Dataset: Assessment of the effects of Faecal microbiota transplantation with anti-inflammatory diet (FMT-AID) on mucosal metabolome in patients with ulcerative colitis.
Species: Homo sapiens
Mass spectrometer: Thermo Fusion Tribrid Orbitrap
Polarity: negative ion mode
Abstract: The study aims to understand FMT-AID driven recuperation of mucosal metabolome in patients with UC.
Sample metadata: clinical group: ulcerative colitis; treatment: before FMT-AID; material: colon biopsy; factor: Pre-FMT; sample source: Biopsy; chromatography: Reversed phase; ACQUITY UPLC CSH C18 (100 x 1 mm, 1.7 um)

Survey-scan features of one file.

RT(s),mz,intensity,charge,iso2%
231,445.0176,1.6e4,-,-
232,346.0565,2.3e5,1,-
232,369.0224,1.9e5,1,-
232,305.0186,1.8e5,1,-
232,568.3113,8.1e4,1,-
232,457.2062,3.9e4,-,-
232,437.0100,3.9e4,-,-
232,445.9576,3.6e4,-,-
232,446.9661,3.4e4,-,-
232,105.9604,3.1e4,-,-
232,348.0379,3.0e4,-,-
232,415.0281,2.6e4,-,-
232,587.0308,2.3e4,-,-
232,305.0755,2.3e4,-,-
232,137.8989,1.8e4,-,-
232,418.0975,1.7e4,-,-
232,358.0189,1.7e4,-,-
234,489.2327,1.5e5,1,-
234,166.0145,4.2e4,-,-
234,187.1088,3.3e4,-,-
234,548.1051,3.3e4,-,-
234,558.3269,2.6e4,-,-
234,317.0999,2.5e4,-,-
234,307.0343,2.2e4,-,-
234,347.0278,1.8e4,-,-
234,410.0319,1.7e4,-,-
236,147.0663,2.5e5,-,-
236,495.1845,1.6e5,1,-
237,451.1218,2.8e5,1,-
237,182.0461,2.6e5,-,-
237,325.0329,2.5e5,-,-
237,403.0494,1.8e5,-,-
237,351.0358,1.2e5,1,-
237,267.0634,1.2e5,-,-
237,625.1253,9.7e4,-,-
237,468.1121,9.3e4,-,-
237,441.0929,9.0e4,-,-
237,352.0520,9.0e4,-,-
237,397.0324,8.9e4,-,-
237,387.0239,8.7e4,-,-
237,327.0300,6.6e4,-,-
237,479.9845,4.9e4,-,-
237,343.0904,4.4e4,-,-
237,406.9926,4.2e4,-,-
237,461.9797,4.1e4,-,-
237,267.0899,4.1e4,-,-
237,267.0590,2.9e4,-,-
237,336.0591,2.2e4,-,-
239,571.1327,2.9e5,-,-
239,586.1437,2.7e5,-,-
239,596.1725,2.6e5,-,-
239,267.0658,2.6e5,-,-
239,267.0828,2.5e5,-,-
239,365.0512,2.4e5,1,-
239,803.2380,1.9e5,-,-
239,615.1224,1.3e5,1,-
239,385.0104,1.2e5,-,-
239,267.0851,1.2e5,-,-
239,366.9996,1.1e5,-,-
239,588.0670,9.5e4,-,-
239,573.1297,7.8e4,-,-
239,413.0055,7.5e4,-,-
239,598.1519,7.3e4,-,-
239,633.1217,6.6e4,-,-
239,630.1335,5.5e4,-,-
239,313.0798,5.2e4,-,-
239,66.7683,4.7e4,-,-
239,415.0053,4.5e4,-,-
239,593.1150,3.7e4,-,-
239,66.7689,3.7e4,-,-
239,591.1113,3.5e4,-,-
239,392.0892,3.2e4,-,-
239,357.1062,2.9e4,-,-
239,409.9815,2.6e4,-,-
239,302.1362,2.6e4,-,-
239,381.0671,2.2e4,-,-
239,399.0259,2.2e4,-,-
239,410.0017,2.0e4,-,-
241,572.1487,1.8e5,-,-
241,345.0809,1.4e5,-,-
241,611.1834,1.2e5,-,-
241,380.0527,1.0e5,1,-
241,283.0824,9.2e4,-,-
241,427.0079,8.0e4,-,-
241,400.0212,5.9e4,-,-
241,380.0621,4.8e4,-,-
241,150.0421,4.8e4,-,-
241,341.0683,3.2e4,-,-
243,130.9442,8.7e4,-,-
243,235.0827,7.3e4,-,-
243,340.0437,5.9e4,-,-
243,418.0604,4.9e4,-,-
243,414.1278,2.3e4,-,-
243,89.0257,1.8e4,-,-
245,547.1208,2.9e5,-,-
245,342.0449,2.7e5,1,-
245,221.9468,1.6e5,-,-
245,397.1736,6.8e4,-,-
245,303.9139,5.6e4,-,-
245,242.9438,5.4e4,-,-
245,557.2700,4.1e4,-,-
245,363.0355,4.1e4,-,-
245,116.9305,4.0e4,-,-
245,236.9297,3.7e4,-,-
245,418.0305,3.5e4,-,-
245,240.0516,3.4e4,-,-
245,215.1403,3.3e4,-,-
245,418.9803,2.7e4,-,-
245,456.2588,2.7e4,-,-
245,116.9309,2.5e4,-,-
245,346.1626,2.3e4,-,-
245,410.0323,2.3e4,-,-
245,252.9164,2.0e4,-,-
245,307.8909,1.9e4,-,-
245,372.1071,1.8e4,-,-
245,177.9569,1.7e4,-,-
245,310.9313,1.6e4,-,-
246,627.0870,2.9e5,1,-
246,411.1890,2.7e5,1,-
246,135.0310,2.7e5,-,-
246,444.1380,2.1e5,-,-
246,132.0301,2.0e5,-,-
246,225.0617,1.9e5,-,-
246,490.1437,1.4e5,-,-
246,102.9568,1.4e5,-,-
246,215.0328,1.4e5,-,-
246,140.0117,1.3e5,-,-
246,313.0398,1.2e5,-,-
246,179.0560,1.1e5,-,-
246,160.8419,9.3e4,-,-
246,145.0618,9.2e4,-,-
246,162.8390,8.7e4,-,-
246,207.0775,8.3e4,-,-
246,151.0260,8.2e4,-,-
246,164.9569,8.0e4,-,-
246,243.0624,8.0e4,-,-
246,279.0392,7.9e4,-,-
246,257.8195,7.7e4,-,-
246,190.0509,6.4e4,-,-
246,215.8685,6.4e4,-,-
246,306.0582,6.2e4,-,-
246,255.8224,6.2e4,-,-
246,289.0680,5.4e4,-,-
246,132.8676,5.3e4,-,-
246,327.0103,5.2e4,-,-
246,387.1150,5.2e4,-,-
246,183.8482,4.9e4,-,-
246,119.9469,4.9e4,-,-
246,649.0692,4.8e4,-,-
246,419.9885,4.4e4,-,-
246,289.0333,4.4e4,-,-
246,228.0643,4.3e4,-,-
246,275.0652,4.2e4,-,-
246,217.8656,4.2e4,-,-
246,283.0687,4.0e4,-,-
246,278.8287,3.7e4,-,-
246,197.8079,3.5e4,-,-
246,118.0508,3.5e4,-,-
246,468.1516,3.4e4,-,-
246,265.8515,3.3e4,-,-
246,300.0493,3.2e4,-,-
246,155.8655,3.1e4,-,-
246,433.1708,3.0e4,-,-
246,104.0352,2.9e4,-,-
246,211.0013,2.4e4,-,-
246,136.9096,2.4e4,-,-
246,221.8425,2.4e4,-,-
246,226.9661,2.3e4,-,-
246,268.1302,2.3e4,-,-
246,280.8258,2.3e4,-,-
246,437.0097,2.3e4,-,-
246,211.9180,2.2e4,-,-
246,452.1679,2.2e4,-,-
246,353.8965,2.1e4,-,-
246,267.8483,2.1e4,-,-
246,316.9482,2.0e4,-,-
246,281.1145,1.9e4,-,-
246,166.9243,1.9e4,-,-
246,199.8994,1.9e4,-,-
246,317.0452,1.9e4,-,-
246,193.0353,1.8e4,-,-
246,478.1804,1.8e4,-,-
246,174.8870,1.8e4,-,-
246,415.0276,1.8e4,-,-
246,372.9744,1.7e4,-,-
248,446.0813,4.6e4,-,-
248,134.8646,3.2e4,-,-
248,202.0720,2.9e4,-,-
250,869.3529,3.1e4,2,-
250,495.1707,3.1e4,-,-
250,573.2643,2.1e4,-,-
250,412.2567,1.7e4,-,-
252,497.1140,2.2e5,1,-
252,465.1031,1.6e5,-,-
252,561.7142,1.3e5,2,-
252,492.1222,1.2e5,-,-
252,369.1304,5.4e4,-,-
252,527.0939,4.9e4,-,-
252,488.1096,4.4e4,-,-
252,565.1016,3.3e4,-,-
252,547.0625,3.2e4,-,-
252,459.2211,1.9e4,-,-
252,527.1042,1.9e4,-,-
253,146.9384,2.5e5,-,-
253,251.0785,1.3e5,-,-
253,258.9160,7.5e4,-,-
253,102.9487,7.5e4,-,-
253,180.8995,6.4e4,-,-
253,373.1002,5.1e4,-,-
253,326.9034,4.3e4,-,-
253,467.1000,3.9e4,-,-
253,300.1201,3.5e4,-,-
253,266.0895,3.4e4,-,-
253,170.8706,3.2e4,-,-
253,207.9185,2.8e4,-,-
253,193.8770,2.7e4,-,-
253,179.0381,2.5e4,-,-
253,188.9330,2.5e4,-,-
253,134.8659,2.3e4,-,-
253,203.9058,2.0e4,-,-
253,189.8578,1.7e4,-,-
253,320.8863,1.7e4,-,-
255,475.1320,2.0e5,1,-
255,320.0732,1.8e5,-,-
255,257.0779,1.4e5,-,-
255,303.0833,1.3e5,-,-
255,316.0608,1.1e5,-,-
255,293.0546,9.4e4,-,-
255,332.0736,8.3e4,-,-
255,315.0834,6.3e4,-,-
255,328.0609,5.8e4,-,-
255,355.2351,4.0e4,-,-
255,305.0546,3.0e4,-,-
255,137.0354,2.0e4,-,-
255,477.5659,1.6e4,-,-
257,591.1796,9.8e4,1,-
257,444.1373,5.4e4,-,-
257,449.0982,2.3e4,-,-
257,320.0476,2.0e4,-,-
259,433.1230,5.4e4,-,-
259,265.1193,3.9e4,-,-
259,401.1122,2.5e4,-,-
259,277.1192,1.7e4,-,-
260,279.0986,1.2e5,1,-
260,181.0365,5.0e4,-,-
260,340.1514,2.4e4,-,-
262,457.2055,1.2e5,-,-
262,486.2209,3.9e4,-,-
264,310.0020,2.5e5,1,16
264,402.1996,5.8e4,1,-
264,497.0636,5.0e4,-,-
264,299.9732,4.7e4,-,-
264,329.1830,4.2e4,-,-
264,265.0043,4.0e4,-,-
264,377.9897,2.9e4,-,-
264,419.0475,2.8e4,-,-
264,644.3015,2.5e4,-,-
264,289.9443,2.1e4,-,-
264,558.3260,2.0e4,-,-
264,545.3307,1.6e4,-,-
265,428.0678,2.2e5,-,-
265,593.1472,2.2e5,1,-
265,429.0761,2.0e5,1,53
265,294.0296,1.6e5,1,-
265,300.0465,1.4e5,1,-
265,712.2209,1.2e5,-,-
265,147.0449,1.2e5,-,-
265,246.9941,1.0e5,-,-
265,351.0052,8.9e4,-,-
265,354.9997,8.8e4,1,-
265,268.0683,8.3e4,-,-
265,326.0882,5.7e4,-,-
265,272.1253,5.3e4,-,-
265,299.0683,4.6e4,-,-
265,278.0520,4.6e4,-,-
265,480.0298,4.3e4,-,-
265,248.0330,3.8e4,-,-
265,201.1243,3.7e4,-,-
265,351.1327,3.6e4,-,-
265,147.0660,3.6e4,-,-
265,547.1418,3.5e4,-,-
265,263.9969,3.5e4,-,-
265,433.0715,3.4e4,-,-
265,368.0340,3.4e4,-,-
265,362.0173,3.4e4,-,-
265,249.0492,3.4e4,-,-
265,413.1033,3.2e4,-,-
265,661.1348,3.0e4,-,-
265,583.1180,3.0e4,-,-
265,181.9950,2.9e4,-,-
265,418.0390,2.8e4,-,-
265,419.1203,2.6e4,-,-
265,472.0579,2.5e4,-,-
265,352.9841,2.5e4,-,-
265,496.0556,2.4e4,-,-
265,397.1258,2.4e4,-,-
265,472.0779,2.4e4,-,-
265,205.0352,2.3e4,-,-
265,260.0596,2.2e4,-,-
265,222.0302,2.1e4,-,-
265,175.0610,2.1e4,-,-
265,445.1203,1.8e4,-,-
265,388.1840,1.7e4,-,-
265,480.0395,1.7e4,-,-
265,464.0445,1.7e4,-,-
265,175.0247,1.7e4,-,-
267,308.9941,1.8e5,1,-
267,245.1142,1.7e5,-,-
267,217.1192,1.2e5,-,-
267,213.1243,8.8e4,1,-
267,351.0559,5.5e4,-,-
267,180.0664,3.8e4,-,-
267,542.0608,3.8e4,-,-
267,316.1514,3.1e4,-,-
267,270.1459,2.9e4,-,-
267,375.1886,2.8e4,-,-
267,164.0755,2.6e4,-,-
267,188.0926,2.6e4,-,-
267,313.9978,1.8e4,-,-
269,181.0715,8.7e4,-,-
269,244.1302,3.8e4,-,-
269,422.9872,2.5e4,-,-
269,404.9822,2.3e4,-,-
269,358.9766,2.1e4,-,-
271,616.0915,7.8e4,-,-
271,716.3594,6.3e4,-,-
271,257.0778,3.1e4,-,-
271,651.3115,2.7e4,-,-
271,562.1193,2.3e4,-,-
271,376.9816,1.9e4,-,-
272,274.0932,1.5e5,-,-
272,314.1358,8.1e4,-,-
272,300.1816,6.7e4,-,-
272,194.0669,5.1e4,-,-
274,280.0318,1.0e5,-,-
274,399.1516,3.1e4,-,-
274,656.3266,2.0e4,-,-
274,302.0138,1.7e4,-,-
276,374.1570,2.4e5,1,-
276,388.0392,1.5e5,1,9
276,437.5826,8.1e4,2,-
276,300.1565,4.2e4,-,-
276,288.1565,4.0e4,-,-
276,409.1368,3.3e4,-,-
276,559.2738,3.0e4,-,-
276,416.2154,2.6e4,-,-
276,410.0212,2.4e4,-,-
278,123.0086,5.6e4,-,-
278,195.8107,3.5e4,-,-
278,396.1402,3.0e4,-,-
278,302.1180,2.7e4,-,-
279,626.2433,1.8e5,1,-
279,445.5802,6.8e4,2,-
279,258.1459,5.3e4,-,-
279,284.1616,4.0e4,-,-
279,366.1308,3.7e4,-,-
279,426.0688,2.3e4,-,-
279,332.1287,2.2e4,-,-
281,165.0416,2.4e5,-,-
281,201.1243,1.6e5,1,-
281,287.0885,9.4e4,-,-
281,414.2724,7.4e4,1,-
281,304.0787,5.9e4,-,-
281,660.7597,3.3e4,-,-
281,87.0450,3.1e4,-,-
281,219.0774,2.3e4,-,-
281,648.2254,2.2e4,-,-
281,359.1576,1.8e4,-,-
283,540.1688,7.4e4,-,-
283,536.1560,5.5e4,-,-
283,296.1001,3.9e4,-,-
283,545.1604,3.4e4,-,-
283,293.1144,3.3e4,-,-
283,436.1727,2.3e4,-,-
283,192.0334,1.6e4,-,-
285,187.1086,2.7e5,1,-
285,326.1246,7.8e4,-,-
285,447.1922,5.0e4,-,-
285,342.1672,4.0e4,-,-
285,255.0962,3.2e4,-,-
285,501.2320,2.1e4,-,-
285,432.2102,1.7e4,-,-
286,148.0614,2.4e5,-,-
286,271.0759,7.8e4,-,-
286,262.0391,4.8e4,-,-
286,244.0285,3.8e4,-,-
286,190.0178,3.4e4,-,-
286,120.0665,3.2e4,-,-
286,328.1516,3.1e4,-,-
286,626.3273,3.0e4,-,-
286,222.0771,2.6e4,-,-
288,809.3809,8.7e4,1,-
288,231.1350,6.9e4,-,-
288,314.1723,6.1e4,-,-
288,142.9136,4.2e4,-,-
288,329.1832,2.4e4,-,-
288,279.1351,2.2e4,-,-
288,227.1400,1.9e4,-,-
288,183.8481,1.7e4,-,-
290,186.9035,5.1e4,-,-
